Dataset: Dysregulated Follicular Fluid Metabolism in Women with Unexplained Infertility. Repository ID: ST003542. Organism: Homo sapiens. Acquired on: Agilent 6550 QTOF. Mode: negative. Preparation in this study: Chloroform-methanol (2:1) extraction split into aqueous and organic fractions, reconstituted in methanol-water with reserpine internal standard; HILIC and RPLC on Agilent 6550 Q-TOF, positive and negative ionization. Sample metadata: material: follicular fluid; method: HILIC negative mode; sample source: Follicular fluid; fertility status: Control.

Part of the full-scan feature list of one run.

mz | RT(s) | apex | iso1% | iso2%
341.0013 | 737 | 1.0e3 | - | -
319.0004 | 737 | 1.0e3 | - | -
268.9934 | 737 | 9.8e2 | - | -
309.2058 | 737 | 9.5e2 | - | -
270.9792 | 737 | 9.3e2 | - | -
294.9861 | 737 | 6.9e2 | - | -
254.0455 | 737 | 4.6e2 | - | -
600.1444 | 737 | 3.3e2 | - | -
244.9815 | 738 | 1.0e3 | - | -
566.3460 | 738 | 6.9e2 | - | -
190.0117 | 738 | 6.8e2 | - | -
365.0082 | 738 | 5.2e2 | - | -
185.0025 | 738 | 4.7e2 | - | -
371.9058 | 738 | 3.4e2 | - | -
108.0519 | 739 | 9.5e2 | - | -
234.9867 | 739 | 8.8e2 | - | -
322.9906 | 739 | 7.7e2 | - | -
172.9935 | 739 | 7.2e2 | - | -
144.9911 | 739 | 7.1e2 | - | -
296.9953 | 739 | 6.4e2 | - | -
183.0047 | 739 | 6.0e2 | - | -
397.0000 | 739 | 5.5e2 | - | -
795.2803 | 739 | 3.4e2 | - | -
130.0508 | 741 | 9.8e2 | - | -
220.8442 | 741 | 9.2e2 | - | -
262.0896 | 741 | 5.7e2 | - | -
395.0094 | 741 | 5.5e2 | - | -
336.9941 | 742 | 9.9e2 | - | -
210.9951 | 742 | 7.1e2 | - | -
333.0559 | 742 | 5.1e2 | - | -
465.3596 | 742 | 4.3e2 | - | -
379.0008 | 742 | 4.2e2 | - | -
304.9936 | 743 | 1.0e3 | - | -
260.9968 | 743 | 8.0e2 | - | -
218.9896 | 743 | 7.8e2 | - | -
183.9739 | 743 | 5.0e2 | - | -
170.0166 | 743 | 4.6e2 | - | -
222.8403 | 743 | 4.3e2 | - | -
229.0086 | 744 | 8.6e2 | - | -
358.9943 | 744 | 7.6e2 | - | -
340.9974 | 744 | 7.1e2 | - | -
161.0048 | 744 | 5.5e2 | - | -
290.0871 | 744 | 4.9e2 | - | -
351.0021 | 746 | 1.1e3 | - | -
228.9896 | 746 | 9.7e2 | - | -
222.9978 | 746 | 9.7e2 | - | -
344.9967 | 746 | 9.0e2 | - | -
383.0065 | 746 | 7.7e2 | - | -
675.3349 | 746 | 4.0e2 | - | -
409.0154 | 746 | 4.0e2 | - | -
286.9928 | 748 | 9.3e2 | - | -
271.9852 | 748 | 4.6e2 | - | -
463.3437 | 748 | 4.5e2 | - | -
524.3005 | 748 | 3.7e2 | - | -
268.9974 | 749 | 9.7e2 | - | -
289.0004 | 749 | 8.0e2 | - | -
151.1115 | 749 | 7.6e2 | - | -
356.9986 | 749 | 7.3e2 | - | -
371.0124 | 749 | 6.7e2 | - | -
154.8683 | 749 | 6.3e2 | - | -
363.0054 | 749 | 6.3e2 | - | -
399.0060 | 749 | 5.9e2 | - | -
222.7660 | 749 | 5.7e2 | - | -
297.0194 | 749 | 5.0e2 | - | -
379.0200 | 749 | 4.4e2 | - | -
188.0559 | 749 | 3.3e2 | - | -
197.0034 | 750 | 8.9e2 | - | -
377.0065 | 750 | 6.2e2 | - | -
258.8185 | 750 | 6.1e2 | - | -
219.0054 | 750 | 5.9e2 | - | -
157.0115 | 750 | 5.5e2 | - | -
102.9995 | 750 | 4.4e2 | - | -
165.0176 | 750 | 4.3e2 | - | -
234.9916 | 753 | 9.3e2 | - | -
369.0021 | 753 | 8.0e2 | - | -
166.8328 | 753 | 6.6e2 | - | -
361.0049 | 753 | 6.0e2 | - | -
326.1874 | 753 | 5.7e2 | - | -
144.0457 | 753 | 5.3e2 | - | -
290.9997 | 754 | 1.1e3 | - | -
200.9964 | 754 | 1.0e3 | - | -
339.0045 | 754 | 1.0e3 | - | -
322.9948 | 754 | 7.4e2 | - | -
383.1518 | 754 | 7.2e2 | - | -
413.0222 | 754 | 5.4e2 | - | -
174.9512 | 754 | 3.8e2 | - | -
411.0181 | 754 | 3.3e2 | - | -
265.0087 | 755 | 9.2e2 | - | -
302.9976 | 755 | 8.6e2 | - | -
220.7712 | 755 | 8.6e2 | - | -
179.8393 | 755 | 6.7e2 | - | -
429.0135 | 755 | 4.0e2 | - | -
252.9924 | 756 | 1.0e3 | - | -
292.9940 | 756 | 9.8e2 | - | -
244.9891 | 756 | 9.7e2 | - | -
255.2317 | 756 | 7.9e2 | - | -
204.7909 | 756 | 7.6e2 | - | -
371.0177 | 756 | 7.2e2 | - | -
567.2463 | 756 | 6.9e2 | - | -
262.0910 | 756 | 5.8e2 | - | -
331.0006 | 757 | 1.1e3 | - | -
164.9969 | 757 | 1.1e3 | - | -
523.2946 | 757 | 1.0e3 | - | -
176.9975 | 757 | 9.2e2 | - | -
334.9957 | 757 | 8.9e2 | - | -
258.9822 | 757 | 8.3e2 | - | -
355.0016 | 757 | 6.2e2 | - | -
389.0062 | 757 | 6.0e2 | - | -
300.0131 | 757 | 3.9e2 | - | -
296.9964 | 759 | 1.1e3 | - | -
356.9946 | 759 | 7.3e2 | - | -
258.9999 | 759 | 6.8e2 | - | -
217.8491 | 759 | 6.0e2 | - | -
411.0012 | 759 | 4.4e2 | - | -
143.0249 | 759 | 3.8e2 | - | -
230.9880 | 760 | 1.0e3 | - | -
304.9874 | 760 | 9.2e2 | - | -
108.0524 | 760 | 9.2e2 | - | -
395.0082 | 760 | 4.5e2 | - | -
419.0156 | 760 | 3.7e2 | - | -
308.9991 | 761 | 1.1e3 | - | -
324.9915 | 761 | 9.5e2 | - | -
310.9963 | 761 | 6.8e2 | - | -
399.0046 | 762 | 7.2e2 | - | -
123.0068 | 762 | 5.7e2 | - | -
271.9826 | 762 | 5.0e2 | - | -
525.2952 | 762 | 4.6e2 | - | -
135.9707 | 762 | 4.6e2 | - | -
391.2808 | 762 | 4.3e2 | - | -
235.0440 | 762 | 3.2e2 | - | -
151.8743 | 762 | 2.7e2 | - | -
156.9628 | 763 | 8.5e2 | - | -
135.8942 | 763 | 7.7e2 | - | -
190.0089 | 763 | 6.5e2 | - | -
326.1842 | 763 | 6.4e2 | - | -
390.9984 | 763 | 6.1e2 | - | -
353.0016 | 763 | 5.3e2 | - | -
381.0209 | 763 | 5.2e2 | - | -
135.0069 | 763 | 5.1e2 | - | -
138.8608 | 763 | 4.6e2 | - | -
333.0039 | 765 | 1.0e3 | - | -
120.9902 | 765 | 9.0e2 | - | -
212.9982 | 765 | 8.7e2 | - | -
356.9985 | 765 | 8.1e2 | - | -
266.9870 | 765 | 7.5e2 | - | -
569.2457 | 765 | 7.5e2 | - | -
222.7636 | 766 | 1.1e3 | - | -
164.9982 | 766 | 1.0e3 | - | -
318.9972 | 766 | 9.4e2 | - | -
239.7593 | 766 | 8.8e2 | - | -
166.9949 | 766 | 7.6e2 | - | -
244.9802 | 766 | 7.0e2 | - | -
366.9964 | 766 | 6.9e2 | - | -
256.8216 | 766 | 6.1e2 | - | -
407.0099 | 766 | 4.7e2 | - | -
181.8370 | 766 | 4.3e2 | - | -
285.2061 | 766 | 3.7e2 | - | -
151.0010 | 768 | 9.9e2 | - | -
258.9904 | 768 | 7.0e2 | - | -
371.0073 | 768 | 6.3e2 | - | -
304.6799 | 768 | 5.4e2 | - | -
371.9061 | 768 | 4.9e2 | - | -
335.0361 | 768 | 3.5e2 | - | -
228.9940 | 770 | 9.3e2 | - | -
224.7625 | 770 | 8.2e2 | - | -
386.9955 | 770 | 6.3e2 | - | -
222.8410 | 770 | 5.4e2 | - | -
215.7817 | 770 | 4.3e2 | - | -
347.1017 | 770 | 4.2e2 | - | -
409.0074 | 770 | 3.5e2 | - | -
286.9991 | 771 | 9.1e2 | - | -
244.9833 | 771 | 7.9e2 | - | -
182.8241 | 771 | 5.9e2 | - | -
321.0197 | 771 | 5.3e2 | - | -
373.9029 | 771 | 5.1e2 | - | -
418.9936 | 771 | 4.2e2 | - | -
445.0147 | 771 | 3.6e2 | - | -
144.0444 | 771 | 2.9e2 | - | -
222.9892 | 772 | 1.1e3 | - | -
164.9945 | 772 | 9.7e2 | - | -
322.9978 | 772 | 8.7e2 | - | -
276.9867 | 772 | 5.9e2 | - | -
355.0032 | 772 | 5.6e2 | - | -
108.0221 | 772 | 4.6e2 | - | -
135.9681 | 772 | 4.2e2 | - | -
187.9407 | 772 | 3.5e2 | - | -
254.0456 | 772 | 3.5e2 | - | -
274.9911 | 773 | 1.1e3 | - | -
272.9915 | 773 | 1.1e3 | - | -
256.7339 | 773 | 7.6e2 | - | -
296.9889 | 773 | 6.3e2 | - | -
148.9866 | 773 | 4.4e2 | - | -
204.7900 | 774 | 1.0e3 | - | -
264.7256 | 774 | 8.4e2 | - | -
301.7690 | 774 | 5.0e2 | - | -
300.9985 | 776 | 9.7e2 | - | -
302.9907 | 776 | 8.5e2 | - | -
104.9951 | 776 | 7.5e2 | - | -
156.9919 | 776 | 7.2e2 | - | -
369.0179 | 776 | 5.5e2 | - | -
245.7519 | 776 | 3.2e2 | - | -
166.8314 | 777 | 7.2e2 | - | -
379.0022 | 777 | 6.5e2 | - | -
137.0235 | 777 | 6.0e2 | - | -
568.3628 | 777 | 5.6e2 | - | -
186.8724 | 777 | 5.0e2 | - | -
176.0126 | 777 | 4.8e2 | - | -
254.9884 | 778 | 1.1e3 | - | -
127.0026 | 778 | 6.8e2 | - | -
128.0086 | 778 | 5.4e2 | - | -
217.7801 | 778 | 5.1e2 | - | -
134.9993 | 778 | 5.1e2 | - | -
374.9993 | 778 | 4.7e2 | - | -
306.6774 | 778 | 4.4e2 | - | -
179.8386 | 778 | 4.2e2 | - | -
595.2885 | 778 | 4.1e2 | - | -
193.0527 | 778 | 3.9e2 | - | -
238.0499 | 778 | 3.6e2 | - | -
415.0214 | 778 | 3.1e2 | - | -
284.9952 | 780 | 1.1e3 | - | -
242.9873 | 780 | 1.0e3 | - | -
282.9986 | 780 | 1.0e3 | - | -
200.8019 | 780 | 7.3e2 | - | -
367.0030 | 780 | 7.2e2 | - | -
238.9942 | 780 | 6.9e2 | - | -
383.0089 | 780 | 6.0e2 | - | -
236.9974 | 781 | 1.0e3 | - | -
307.0029 | 781 | 8.7e2 | - | -
433.0686 | 781 | 8.5e2 | - | -
157.8617 | 781 | 8.0e2 | - | -
123.0086 | 781 | 6.3e2 | - | -
109.0289 | 781 | 4.7e2 | - | -
114.9993 | 781 | 4.3e2 | - | -
283.2638 | 782 | 9.1e2 | - | -
206.9901 | 782 | 6.7e2 | - | -
318.9913 | 782 | 6.7e2 | - | -
687.1913 | 782 | 5.4e2 | - | -
397.0010 | 782 | 5.0e2 | - | -
235.0965 | 784 | 1.1e3 | - | -
300.9939 | 784 | 1.1e3 | - | -
448.3061 | 784 | 1.0e3 | - | -
351.0014 | 784 | 1.0e3 | - | -
176.9963 | 784 | 9.9e2 | - | -
166.9927 | 784 | 9.7e2 | - | -
115.0026 | 784 | 9.5e2 | - | -
356.9917 | 784 | 9.5e2 | - | -
327.0106 | 784 | 9.0e2 | - | -
483.3657 | 784 | 8.9e2 | - | -
173.0030 | 784 | 8.7e2 | - | -
212.9690 | 784 | 8.5e2 | - | -
330.9981 | 784 | 7.9e2 | - | -
139.0023 | 784 | 7.8e2 | - | -
177.0391 | 784 | 7.7e2 | - | -
128.0353 | 784 | 7.3e2 | - | -
132.8992 | 784 | 7.1e2 | - | -
101.0239 | 784 | 6.6e2 | - | -
619.2881 | 784 | 5.8e2 | - | -
156.0291 | 784 | 5.6e2 | - | -
464.3004 | 784 | 5.5e2 | - | -
435.3122 | 784 | 5.4e2 | - | -
276.9342 | 784 | 4.7e2 | - | -
257.0662 | 784 | 4.1e2 | - | -
411.0077 | 784 | 3.9e2 | - | -
115.9195 | 789 | 1.1e3 | - | -
150.9976 | 789 | 9.4e2 | - | -
336.8952 | 789 | 6.6e2 | - | -
643.2421 | 789 | 6.1e2 | - | -
100.0394 | 789 | 5.2e2 | - | -
144.9643 | 789 | 4.9e2 | - | -
149.0011 | 789 | 3.9e2 | - | -
176.0111 | 793 | 3.6e2 | - | -
145.0602 | 807 | 6.4e2 | - | -
155.8651 | 808 | 3.3e2 | - | -
178.9951 | 809 | 3.5e2 | - | -
127.0352 | 810 | 5.7e2 | - | -
355.0502 | 814 | 5.1e2 | - | -
169.0137 | 815 | 1.0e3 | - | -
161.8415 | 815 | 3.9e2 | - | -
257.9240 | 817 | 4.4e2 | - | -
314.9029 | 817 | 3.5e2 | - | -
250.9946 | 819 | 2.9e2 | - | -
218.9856 | 820 | 5.9e2 | - | -
312.9050 | 820 | 5.3e2 | - | -
171.0062 | 821 | 1.1e3 | - | -
355.0459 | 821 | 5.2e2 | - | -
223.0375 | 821 | 5.1e2 | - | -
260.9148 | 821 | 4.0e2 | - | -
267.1212 | 821 | 2.8e2 | - | -
228.9940 | 821 | 2.3e2 | - | -
197.9576 | 822 | 5.2e2 | - | -
116.9250 | 822 | 4.0e2 | - | -
190.9947 | 822 | 2.9e2 | - | -
232.9838 | 823 | 4.1e2 | - | -
246.0518 | 826 | 5.0e2 | - | -
163.0034 | 827 | 4.9e2 | - | -
253.0481 | 828 | 5.2e2 | - | -
159.0294 | 830 | 2.9e2 | - | -
116.9273 | 831 | 7.8e2 | - | -
326.1866 | 831 | 6.7e2 | - | -
210.9297 | 831 | 5.2e2 | - | -
336.8984 | 831 | 2.7e2 | - | -
202.0716 | 832 | 5.4e2 | - | -
283.2629 | 832 | 4.2e2 | - | -
417.0718 | 833 | 3.1e2 | - | -
317.0976 | 833 | 2.9e2 | - | -
448.3051 | 834 | 1.1e3 | - | -
194.9039 | 834 | 4.4e2 | - | -
147.0262 | 834 | 3.9e2 | - | -
147.0290 | 835 | 6.0e2 | - | -
115.9170 | 835 | 4.2e2 | - | -
249.0381 | 839 | 6.0e2 | - | -
161.8415 | 839 | 3.1e2 | - | -
247.0375 | 840 | 1.1e3 | - | -
179.0712 | 840 | 4.3e2 | - | -
100.9253 | 840 | 3.8e2 | - | -
142.9721 | 840 | 3.6e2 | - | -
158.9848 | 840 | 3.4e2 | - | -
200.9499 | 841 | 4.8e2 | - | -
449.3106 | 841 | 4.1e2 | - | -
155.8648 | 841 | 3.4e2 | - | -
223.0395 | 842 | 3.3e2 | - | -
236.9087 | 843 | 7.4e2 | - | -
128.9976 | 843 | 3.9e2 | - | -
218.9889 | 844 | 6.1e2 | - | -
200.9980 | 844 | 4.6e2 | - | -
235.9166 | 844 | 4.1e2 | - | -
208.9347 | 845 | 9.2e2 | - | -
158.9874 | 845 | 4.6e2 | - | -
229.0525 | 847 | 7.6e2 | - | -
162.0194 | 847 | 6.9e2 | - | -
294.8821 | 847 | 3.8e2 | - | -
254.9874 | 847 | 3.6e2 | - | -
220.9838 | 848 | 5.0e2 | - | -
233.9236 | 848 | 4.4e2 | - | -
174.8283 | 850 | 6.1e2 | - | -
264.9919 | 850 | 4.0e2 | - | -
170.9881 | 852 | 6.0e2 | - | -
208.0613 | 853 | 6.8e2 | - | -
116.9955 | 854 | 4.6e2 | - | -
113.0244 | 854 | 3.3e2 | - | -
103.9204 | 855 | 3.7e2 | - | -
190.9955 | 855 | 3.7e2 | - | -
208.9312 | 857 | 1.0e3 | - | -
232.9865 | 857 | 4.4e2 | - | -
252.9216 | 857 | 4.2e2 | - | -
155.8649 | 857 | 3.4e2 | - | -
312.9015 | 859 | 5.9e2 | - | -
128.0354 | 859 | 5.5e2 | - | -
300.9918 | 859 | 3.7e2 | - | -
374.0752 | 859 | 3.7e2 | - | -
228.9897 | 859 | 3.1e2 | - | -
200.9490 | 862 | 4.5e2 | - | -
302.9271 | 862 | 3.2e2 | - | -
236.9067 | 863 | 7.8e2 | - | -
177.0174 | 863 | 4.0e2 | - | -
334.9951 | 863 | 2.9e2 | - | -
136.8644 | 864 | 8.9e2 | - | -
187.0060 | 864 | 8.2e2 | - | -
248.9745 | 864 | 6.0e2 | - | -
153.0526 | 866 | 9.5e2 | - | -
417.0730 | 866 | 5.2e2 | - | -
148.0393 | 867 | 4.7e2 | - | -
282.9982 | 867 | 3.7e2 | - | -
163.8394 | 867 | 3.2e2 | - | -
233.9234 | 870 | 4.9e2 | - | -
356.9955 | 870 | 4.5e2 | - | -
330.9178 | 870 | 4.1e2 | - | -
216.0584 | 871 | 6.5e2 | - | -
254.9163 | 871 | 3.3e2 | - | -
194.0449 | 872 | 1.1e3 | - | -
236.9115 | 872 | 1.0e3 | - | -
326.1862 | 872 | 6.1e2 | - | -
345.0875 | 872 | 3.6e2 | - | -
128.0355 | 874 | 6.1e2 | - | -
199.9550 | 874 | 3.3e2 | - | -
180.9883 | 874 | 3.2e2 | - | -
233.0044 | 874 | 3.0e2 | - | -
314.9043 | 875 | 7.5e2 | - | -
135.0636 | 875 | 4.8e2 | - | -
161.8411 | 875 | 3.9e2 | - | -
194.0416 | 876 | 8.6e2 | - | -
125.0237 | 876 | 6.9e2 | - | -
155.8636 | 876 | 3.9e2 | - | -
147.0289 | 877 | 4.9e2 | - | -
401.0027 | 877 | 3.3e2 | - | -
259.9192 | 878 | 7.0e2 | - | -
223.0381 | 878 | 6.5e2 | - | -
129.0187 | 878 | 3.0e2 | - | -
312.9052 | 880 | 7.9e2 | - | -
100.0044 | 881 | 4.2e2 | - | -
194.9051 | 883 | 9.3e2 | - | -
243.0327 | 883 | 7.3e2 | - | -
274.8805 | 883 | 3.6e2 | - | -
248.9742 | 886 | 9.6e2 | - | -
235.9174 | 886 | 8.4e2 | - | -
100.9255 | 886 | 4.7e2 | - | -
171.0062 | 887 | 6.8e2 | - | -
252.9243 | 888 | 7.0e2 | - | -
200.9505 | 888 | 6.2e2 | - | -
212.9301 | 888 | 2.7e2 | - | -
